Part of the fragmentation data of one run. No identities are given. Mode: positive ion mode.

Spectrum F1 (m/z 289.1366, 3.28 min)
++++ (>70%)	289.1401
++ (10-30%)	273.2215
+ (<10%)	129.0722 / 271.2151 / 287.1795 / 174.1175 / 228.1145 / 251.2264 / 158.0601 / 211.9881

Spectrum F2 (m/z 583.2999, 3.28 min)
++++ (>70%)	583.3068
++ (10-30%)	356.1580
+ (<10%)	479.2295 / 426.2351 / 299.1371 / 300.1327 / 285.2571 / 301.0817 / 154.0818 / 418.1662

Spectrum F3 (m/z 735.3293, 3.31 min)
++++ (>70%)	671.3383 / 735.3357
+++ (30-70%)	672.3455
++ (10-30%)	673.3405 / 294.1664 / 405.1914 / 733.2987
+ (<10%)	117.0536 / 181.1225 / 214.0446

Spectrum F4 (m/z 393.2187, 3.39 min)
++++ (>70%)	393.2230
+++ (30-70%)	391.2092
++ (10-30%)	350.2770 / 135.0783 / 329.2010 / 390.1927 / 221.1179 / 95.0865 / 169.0545 / 347.1781

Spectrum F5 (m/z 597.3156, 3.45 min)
++++ (>70%)	426.2326 / 493.2462 / 472.2505
+++ (30-70%)	215.0621 / 580.5616 / 194.0415 / 141.0910 / 437.1725 / 307.1855 / 454.2313

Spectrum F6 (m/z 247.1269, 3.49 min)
++++ (>70%)	247.1304
++ (10-30%)	245.0786 / 231.1697 / 245.1257
+ (<10%)	214.1116 / 213.1748 / 224.0713 / 166.9906 / 144.0425 / 135.1107

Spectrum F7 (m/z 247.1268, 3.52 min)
++++ (>70%)	247.1288
++ (10-30%)	245.0757
+ (<10%)	157.1006 / 173.1182 / 121.0996 / 177.0898 / 216.9781 / 227.0995 / 93.0654 / 199.0752

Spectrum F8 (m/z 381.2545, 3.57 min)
++++ (>70%)	381.2595
+++ (30-70%)	379.2448
++ (10-30%)	379.2065
+ (<10%)	141.0721 / 225.0735 / 283.2002 / 128.9591 / 94.0878 / 327.0755 / 379.1667

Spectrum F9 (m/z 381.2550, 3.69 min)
++++ (>70%)	379.2437 / 379.1586 / 378.2290 / 325.2117 / 379.1950 / 282.2029 / 340.1216
+++ (30-70%)	377.2299 / 318.2238 / 205.0874

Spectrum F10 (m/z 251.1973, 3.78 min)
++++ (>70%)	251.1959 / 249.1463 / 95.0827
+++ (30-70%)	181.1259 / 249.1849 / 123.1142 / 135.0863 / 188.0964 / 249.1014 / 142.0335

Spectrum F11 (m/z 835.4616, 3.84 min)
++++ (>70%)	835.4734
++ (10-30%)	437.1927 / 417.2194 / 438.2113 / 464.2180 / 424.2606 / 147.1091 / 817.4799
+ (<10%)	381.9843 / 415.2773

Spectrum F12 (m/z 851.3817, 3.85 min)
++++ (>70%)	437.1934
++ (10-30%)	273.1425 / 807.9989 / 438.1877 / 401.2295 / 691.2713 / 694.4670 / 161.0921 / 849.4760
+ (<10%)	430.2711

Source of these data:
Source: Cyanobacteria
MS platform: maXis
Preparation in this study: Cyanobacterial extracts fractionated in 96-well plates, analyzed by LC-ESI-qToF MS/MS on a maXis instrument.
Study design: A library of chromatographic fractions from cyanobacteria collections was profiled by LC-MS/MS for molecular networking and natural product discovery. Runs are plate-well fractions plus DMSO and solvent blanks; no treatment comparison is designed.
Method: LC-ESI-qToF MS/MS, maXis
Data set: Cyanobacteria
Repository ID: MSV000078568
